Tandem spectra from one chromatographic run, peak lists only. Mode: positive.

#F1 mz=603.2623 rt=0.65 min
243.1346 999
197.1286 343
261.1456 272
132.1021 184
244.1398 134
225.1248 42

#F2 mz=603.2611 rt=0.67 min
243.1340 999
197.1280 361
132.1008 218
261.1439 180
244.1362 100
225.1224 69
198.1311 46

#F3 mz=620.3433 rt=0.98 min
540.0054 999
477.9900 428
558.0158 381
475.9938 214
393.9722 185
455.9873 179
415.9747 150
413.9763 138
331.9537 131
541.0088 123
351.9615 65
559.0218 62
457.9831 62
333.9503 56
620.3424 49
288.1366 48
287.9476 48
353.9561 47

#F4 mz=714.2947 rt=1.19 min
468.1988 999
498.2088 384
349.1049 209
309.1071 203
337.1020 190
480.1994 185
534.2282 177
469.2098 138
339.1562 136
499.2106 121
339.1192 112
516.2168 109
367.1166 98
243.1348 87
382.1627 80
372.1724 78
321.1073 78
132.1024 73

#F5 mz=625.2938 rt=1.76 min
622.0288 999
623.0317 251
540.0050 136
477.9892 59
558.0168 46

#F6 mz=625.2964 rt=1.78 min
622.0291 999
623.0323 272
540.0057 149
477.9893 60
558.0161 54

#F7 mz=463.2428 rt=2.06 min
136.0760 999
129.1015 225
137.0778 118
215.1415 111
239.1479 110
146.0904 74
119.0485 60
147.0449 59
240.1345 58
239.1161 56
101.0711 50
317.9916 47
300.1419 46
240.1129 44
181.0968 44
299.1402 42
351.1649 40
292.1271 40

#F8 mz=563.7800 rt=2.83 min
244.1298 999
147.0784 213
233.1287 107
245.1359 90
377.2164 80
280.1646 78
130.0487 74
70.0657 66
504.2513 65
181.0975 58
389.2132 53
407.2303 53
290.1494 49

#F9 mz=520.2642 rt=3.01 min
136.0755 999
250.1185 561
129.1021 406
215.1393 384
240.1345 260
239.1505 246
146.0601 223
181.0979 175
233.0916 172
292.1281 139
137.0774 133
191.0831 133
343.2370 103
337.1161 99
351.1646 92
367.2114 84
147.0440 82
146.0928 80

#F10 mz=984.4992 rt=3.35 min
984.4984 999
838.4324 193
157.0951 192
524.2700 169
437.2455 102
839.4418 98
496.2787 95
185.0910 95
411.1882 95
638.3192 85
324.1547 83
739.3643 80
820.4174 75
525.2693 75
800.4268 59
461.2397 53
574.3130 52
967.4799 45

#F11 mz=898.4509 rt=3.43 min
569.2925 999
898.4526 380
570.2944 302
656.3230 276
766.4028 178
411.1871 160
279.1703 149
324.1550 141
437.2389 129
524.2748 108
767.4039 101
120.0813 87
552.2683 84
472.2395 82
653.3130 71
657.3307 67
571.2991 58
340.1889 51

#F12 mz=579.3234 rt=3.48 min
244.1285 999
147.0756 255
245.1303 140
227.1028 88
129.1002 64
130.0508 57
246.1412 57
84.0826 43

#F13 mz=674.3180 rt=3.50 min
428.2501 999
183.1486 941
218.1134 890
207.1121 781
339.2010 766
136.0755 705
200.1024 624
201.0872 595
235.1078 483
344.1277 476
120.0800 475
211.1441 446
219.0783 420
247.0763 346
283.1425 264
429.2534 235
171.0769 187
570.2898 186

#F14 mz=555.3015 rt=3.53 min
136.0751 999
299.1385 185
129.1023 168
197.1281 126
169.1337 109
137.0774 100
240.1342 99
132.1018 85
300.1421 80
203.1393 78
268.1665 64
527.3522 61
119.0489 54
181.0969 49
292.1294 48
400.2561 48
367.2096 48
239.1497 45

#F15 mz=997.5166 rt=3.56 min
569.2899 999
997.5152 434
570.2931 302
656.3218 229
865.4634 175
324.1541 108
437.2364 88
657.3264 88
571.2926 70
866.4688 65
524.2674 62
752.3798 58
472.2398 56
526.2877 53
213.1595 53
455.2105 49
411.1896 48
552.2675 47

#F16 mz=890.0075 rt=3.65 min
244.1283 999
890.0084 594
504.2415 243
443.2609 195
556.3428 184
425.2496 166
881.9979 123
245.1318 116
720.4305 115
881.4921 110
524.3165 108
326.1802 104
147.0756 104
426.2333 100
129.1020 95
539.3198 95
505.2404 87
327.1644 76

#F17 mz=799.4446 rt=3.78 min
244.1295 999
216.1228 278
293.1863 215
311.1971 202
504.2445 195
263.1747 192
720.4383 170
245.1317 167
321.1810 164
234.1340 163
291.1721 157
524.3157 139
612.3453 119
772.9276 116
354.2142 112
339.1913 110
147.0772 106
226.1175 105

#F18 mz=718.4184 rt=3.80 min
244.1292 999
169.1331 344
524.3184 220
185.1653 193
514.2820 160
197.1280 158
504.2450 153
354.2141 147
147.0766 146
226.1190 145
245.1321 138
612.3439 135
425.2518 127
310.2125 123
213.1596 120
612.8418 99
514.7842 98
621.3695 89

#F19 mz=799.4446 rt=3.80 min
244.1289 999
216.1231 409
504.2446 270
354.2141 262
311.1965 227
329.2102 214
293.1832 194
321.1807 183
234.1320 180
339.1918 143
720.4404 138
291.1713 130
245.1309 125
425.2469 122
212.1296 120
772.9308 119
169.1332 114
524.3177 108

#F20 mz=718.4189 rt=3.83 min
244.1280 999
169.1365 275
612.3464 259
185.1651 217
524.3196 214
147.0762 206
245.1313 186
226.1174 180
514.2819 176
504.2437 167
197.1289 151
354.2175 143
425.2527 129
213.1604 114
514.7821 111
227.1080 108
613.3524 102
612.8469 101

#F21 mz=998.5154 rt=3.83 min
998.5160 999
828.4057 643
624.3351 583
355.1609 579
454.2291 519
737.4196 326
525.2639 297
226.1181 277
829.4176 230
625.3386 194
567.3176 180
738.4269 172
356.1639 163
596.3383 111
981.4791 106
455.2387 98
526.2701 92
851.4619 83

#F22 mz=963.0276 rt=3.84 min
244.1288 999
963.0285 566
504.2448 364
936.0099 219
935.5101 160
920.5009 147
539.3180 127
954.5193 120
953.5117 115
735.4387 103
954.0173 102
505.2467 100
426.2364 97
921.0006 92
147.0757 90
936.5189 85
639.3356 74
937.5125 70

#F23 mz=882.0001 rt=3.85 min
244.1295 999
881.9999 689
426.2353 336
539.3192 280
504.2448 214
129.1024 149
735.4416 148
524.3199 130
511.3247 108
720.4402 108
245.1325 105
408.2242 100
398.2401 100
147.0770 98
327.1674 97
354.2155 83
427.2386 77
425.2508 74

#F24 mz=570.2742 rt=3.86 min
169.1331 999
328.2252 321
197.1282 302
338.1336 301
409.2104 178
565.2231 141
120.0798 130
547.2197 127
231.1705 120
70.0660 97
167.0829 91
170.1377 89
166.0840 82
237.1240 80
241.0835 78
437.2013 75
198.1334 64
339.1369 61

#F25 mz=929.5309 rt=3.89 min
929.5291 999
312.1935 198
640.3621 165
753.4509 158
735.4398 114
824.4909 105
425.2782 103
622.3575 86
426.2316 85
329.1796 85
199.1066 78
540.3220 73
539.3289 69
754.4471 66
509.2734 60
294.1858 52
816.4469 50
268.1650 48

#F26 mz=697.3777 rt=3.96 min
648.8904 999
648.3882 945
697.3769 682
201.1237 638
649.3900 313
477.7909 280
590.8749 265
229.1183 245
175.1193 239
534.3307 199
534.8340 196
491.7847 189
226.1197 173
86.0970 170
640.3763 160
639.8815 159
387.2692 155
628.4132 136

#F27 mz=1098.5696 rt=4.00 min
643.3306 999
644.3338 426
1098.5662 424
397.2072 302
357.1783 252
496.2793 229
284.1249 187
456.2466 181
852.4489 155
339.1685 105
739.3621 104
256.1295 91
358.1827 90
369.2154 87
428.2511 82
951.5184 80
742.4088 74
457.2485 63

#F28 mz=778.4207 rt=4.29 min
292.1307 999
136.0757 914
421.1743 585
181.0976 489
169.1352 343
568.3326 306
778.4197 263
197.1293 226
275.1027 206
258.1103 180
769.4399 173
293.1352 160
568.8370 149
770.4356 130
116.0714 123
573.3195 118
422.1791 107
721.3883 106

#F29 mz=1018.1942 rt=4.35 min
187.1094 999
261.1244 798
129.1037 766
233.1290 733
495.2252 554
809.4242 522
424.1877 488
623.3218 447
315.2050 420
535.2749 418
883.4394 375
810.4277 341
835.4310 332
834.9230 331
755.3420 289
386.2432 284
405.2163 273
908.4599 272

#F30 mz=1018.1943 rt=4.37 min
640.3701 999
187.1079 377
641.3747 242
809.4229 228
787.4368 214
129.1018 182
233.1278 181
886.4499 167
810.4246 159
883.4440 153
424.1924 152
535.2764 152
623.3188 148
261.1255 130
884.4537 129
835.4297 124
543.3254 122
755.3434 118

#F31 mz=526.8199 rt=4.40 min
404.7287 999
183.1502 986
390.7315 960
410.2540 750
155.0831 747
342.2043 619
405.2333 573
391.2337 468
342.7068 442
467.2741 435
70.0661 387
211.1462 385
127.0857 367
254.1559 364
240.1607 354
313.6949 330
356.2019 318
132.1034 218

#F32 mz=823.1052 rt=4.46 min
230.1146 999
337.2256 239
365.2189 181
252.1353 156
213.0875 153
183.1484 146
155.0816 136
231.1191 116
494.2786 113
263.1407 72
245.1282 66
366.2205 61
609.3464 57
217.1350 56
184.1516 52
440.2587 50
136.0760 49
594.3235 49

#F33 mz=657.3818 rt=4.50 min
231.1724 999
395.2090 836
419.2208 835
183.1507 563
211.1465 517
515.2847 513
410.2158 501
86.0976 491
458.7415 481
500.2791 480
467.7468 475
443.7372 471
524.2882 453
395.7105 414
419.7200 404
405.2283 399
396.2151 394
500.7799 375

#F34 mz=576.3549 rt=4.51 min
404.7306 999
405.2317 546
390.7331 499
231.1722 350
342.2064 335
183.1508 298
391.2350 285
447.2750 249
86.0978 199
155.0828 199
461.2733 192
410.2539 189
211.1462 170
356.2037 169
447.7775 163
342.7076 147
331.1960 132
467.2772 127

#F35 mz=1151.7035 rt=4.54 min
1151.7041 999
682.4030 17
244.1318 12
410.2586 11
583.3267 11
694.3759 10
1134.6680 8
455.2682 7
666.3770 7
1096.5854 6
441.2918 6
621.7943 6

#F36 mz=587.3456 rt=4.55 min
587.3443 999
537.8105 343
538.3130 271
155.0830 113
538.8106 85
481.2648 78
558.0206 71
458.2635 69
127.0910 54
481.7711 51
344.6875 50
86.0983 49
472.2670 44
539.3140 42
482.2799 42
305.1579 37
231.1749 35
70.0664 34

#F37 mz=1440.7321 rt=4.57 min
1440.7312 999
623.3234 208
424.1889 168
233.1325 147
632.3106 127
495.2268 121
261.1259 116
469.2505 97
521.2454 89
809.4296 68
315.2069 66
604.3176 60
883.4506 58
624.3242 52
755.3554 48
493.2547 43
756.3492 39
496.2313 39

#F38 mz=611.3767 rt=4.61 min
391.2254 999
377.2275 667
439.7504 535
183.1511 511
391.7254 434
231.1734 409
537.3209 400
496.2925 386
377.7290 372
440.2549 343
269.1635 330
70.0669 290
86.0973 286
317.6908 274
496.7930 242
303.6919 240
211.1455 235
480.2960 220

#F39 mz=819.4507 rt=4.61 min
819.4511 999
470.2479 453
541.2857 449
339.2064 374
342.1882 333
410.2427 309
229.1019 195
201.1069 190
542.2884 169
478.2717 155
688.3561 145
471.2506 131
200.1052 127
347.1743 120
324.1768 117
359.2133 113
183.1509 111
557.3132 110

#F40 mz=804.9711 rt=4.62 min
159.0928 999
315.1490 742
412.2464 541
710.4037 494
689.8886 494
739.9270 489
690.3909 453
739.4226 444
298.1208 394
532.8217 366
533.3214 330
625.8578 328
355.7050 317
468.7887 312
231.1730 286
443.2080 278
412.7477 276
626.3591 250

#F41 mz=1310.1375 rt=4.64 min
1310.1353 999
415.2369 644
718.3458 514
605.2601 341
719.3505 185
534.2258 179
690.3469 164
211.1464 162
416.2408 152
606.2629 109
546.2763 88
929.4451 86
183.1508 80
647.3135 69
700.3360 67
950.9720 66
375.2097 65
1102.5157 65

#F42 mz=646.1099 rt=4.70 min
251.1522 999
364.2368 672
217.1200 539
314.1746 476
166.0631 250
574.3775 230
234.1236 214
211.1463 209
110.0715 204
183.1519 188
223.1555 178
365.2393 140
363.1770 139
376.2019 123
252.1555 108
101.0723 103
266.1259 100
235.1241 98

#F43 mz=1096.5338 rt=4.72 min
688.4090 999
339.2065 772
410.2449 579
764.3332 547
689.4113 497
1042.5032 405
693.2991 324
478.2694 301
565.2366 287
355.0998 284
1043.5042 271
1078.5203 266
557.3133 235
765.3409 228
734.3250 225
746.3280 184
1096.5273 179
411.2468 173

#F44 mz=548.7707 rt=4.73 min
120.0819 999
339.2052 309
183.1512 270
345.1142 250
355.0998 245
327.1045 185
410.2443 180
325.0872 164
373.1102 154
297.0922 154
279.1712 120
211.1463 115
101.0723 93
121.0856 92
535.2262 87
191.1198 81
278.1318 76
363.1251 76

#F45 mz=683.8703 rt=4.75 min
120.0823 999
371.1934 824
406.7123 744
86.0978 619
613.3191 608
295.1684 481
371.6937 443
403.1817 392
407.2133 352
182.0843 328
293.1651 300
480.2469 278
231.1728 260
136.0776 257
307.1651 214
183.1518 203
101.0719 190
614.3226 186

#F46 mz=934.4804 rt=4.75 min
339.2070 999
656.3138 783
688.4102 703
410.2444 503
934.4787 414
344.1312 387
585.2769 331
803.3845 326
478.2711 317
689.4130 310
657.3172 305
183.1516 267
211.1463 224
340.2096 198
457.2169 188
557.3137 185
804.3869 167
247.0771 155

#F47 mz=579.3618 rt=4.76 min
365.1974 999
147.0789 614
478.2831 537
130.0515 508
260.1636 240
347.1855 210
183.1507 202
366.2013 192
110.0732 176
479.2857 168
251.1540 166
211.1462 164
393.2442 142
86.0973 111
575.3396 105
223.1586 80
348.1817 78
450.2858 68

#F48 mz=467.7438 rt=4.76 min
120.0824 999
183.1513 739
171.0785 707
339.2065 564
219.0822 495
211.1464 292
410.2434 185
247.0764 174
132.1034 144
86.0981 129
344.1300 122
340.2092 120
228.1734 114
101.0719 111
121.0849 110
153.0670 102
242.1522 100
200.1047 96

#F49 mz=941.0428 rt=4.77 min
941.0432 999
914.0263 751
913.5247 736
932.0377 677
931.5358 671
384.1449 618
366.1343 576
441.3131 575
336.1233 552
348.1235 520
914.5276 489
338.1389 467
932.5385 454
231.1733 454
730.9617 430
899.0213 428
898.5219 412
308.1291 398

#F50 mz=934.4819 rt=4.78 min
339.2071 999
656.3157 616
688.4113 575
410.2452 503
344.1319 372
183.1516 308
934.4810 305
211.1469 297
478.2722 287
803.3852 266
689.4155 256
585.2772 256
657.3181 247
247.0776 201
457.2177 177
557.3141 173
340.2091 169
913.5227 160

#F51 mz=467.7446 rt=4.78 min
120.0826 999
183.1524 687
171.0785 575
339.2069 447
219.0833 380
211.1467 275
410.2445 182
132.1038 176
121.0857 156
247.0784 154
86.0984 133
340.2083 128
344.1350 126
172.1113 112
155.0826 111
200.1066 110
228.1730 105
104.0539 103

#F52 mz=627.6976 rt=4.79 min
86.0980 999
231.1723 852
308.1278 736
384.1460 666
169.1365 624
338.1389 620
336.1247 547
366.1345 461
331.0957 416
183.1517 407
70.0674 396
197.1301 375
356.1504 371
245.1182 358
348.1229 352
510.8079 300
402.1593 272
227.1044 259

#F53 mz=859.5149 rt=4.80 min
859.5153 999
258.1121 686
169.1361 600
230.1170 555
730.9622 495
851.0112 493
731.4641 461
197.1314 414
850.5095 384
441.3131 353
615.8793 338
437.2109 335
851.5133 309
231.1735 296
616.3806 290
240.1011 289
731.9660 249
212.1064 240

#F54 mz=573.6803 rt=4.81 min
169.1356 999
230.1171 652
197.1310 522
212.1059 510
240.1008 489
258.1131 430
231.1740 378
86.0983 342
213.0910 330
167.0841 306
195.0788 280
70.0671 277
437.2115 255
338.1409 248
510.8093 212
129.0675 183
310.2176 182
409.2141 178

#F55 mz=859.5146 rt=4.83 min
859.5143 999
258.1115 955
169.1364 895
230.1167 887
197.1312 630
731.4640 556
851.0093 548
730.9623 533
441.3141 493
850.5104 482
437.2109 478
231.1737 454
615.8799 443
240.1013 418
310.2164 348
616.3817 348
338.1392 347
211.1474 340

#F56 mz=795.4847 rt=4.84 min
795.4836 999
231.1740 857
199.1092 818
341.1890 761
326.1755 719
211.1475 700
280.1684 699
441.3145 608
209.0956 566
393.2530 502
197.1313 493
439.2589 492
183.1535 456
244.1330 428
169.1355 423
680.3987 412
227.1060 411
251.1521 402

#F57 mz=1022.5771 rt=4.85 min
529.2014 999
995.5594 985
995.0604 968
499.1897 893
996.0598 756
400.1556 608
441.3134 565
370.1438 447
980.0532 413
511.1876 401
980.5532 400
996.5607 395
231.1732 364
1022.5784 358
547.2123 337
981.0552 320
418.1673 312
530.2018 306

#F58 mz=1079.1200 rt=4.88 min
642.2856 999
1052.1039 972
1051.6013 865
612.2745 767
1052.6064 719
441.3133 663
385.1816 643
357.1862 623
513.2415 529
367.1707 509
483.2308 440
355.1705 420
643.2903 387
1053.1044 382
1079.1190 372
1070.1138 348
327.1756 336
1037.0973 334

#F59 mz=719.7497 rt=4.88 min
231.1740 999
357.1864 943
385.1821 669
642.2874 637
327.1758 628
367.1717 575
612.2729 562
355.1714 557
230.1427 525
513.2415 517
86.0981 508
375.1978 406
483.2315 391
711.4041 388
183.1511 367
211.1481 308
194.1201 289
643.2884 273

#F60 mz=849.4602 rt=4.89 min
341.1868 999
244.1331 532
365.1987 371
478.2841 208
342.1899 207
120.0820 116
251.1528 83
147.0784 79
110.0731 75
296.1667 72
347.1903 71
395.2336 62
278.1547 62
366.2015 61
245.1356 60
526.2771 56
223.1589 55
195.1153 52

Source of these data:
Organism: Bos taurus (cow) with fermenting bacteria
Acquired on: maXis
Preparation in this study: Ethanol-water extraction (FoodOmics protocol); C18 reverse-phase UHPLC, Bruker maXis Impact HD, ESI positive, MS and MS/MS; sulfadimethoxine internal standard.
Sample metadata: method: C18 reverse phase, positive ESI, maXis Impact; extract: ethanol-water (19:1); material: yogurt; brand: Kroger
Data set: Sytem wide MS class 2018 Food group 4 milk yogurt
MassIVE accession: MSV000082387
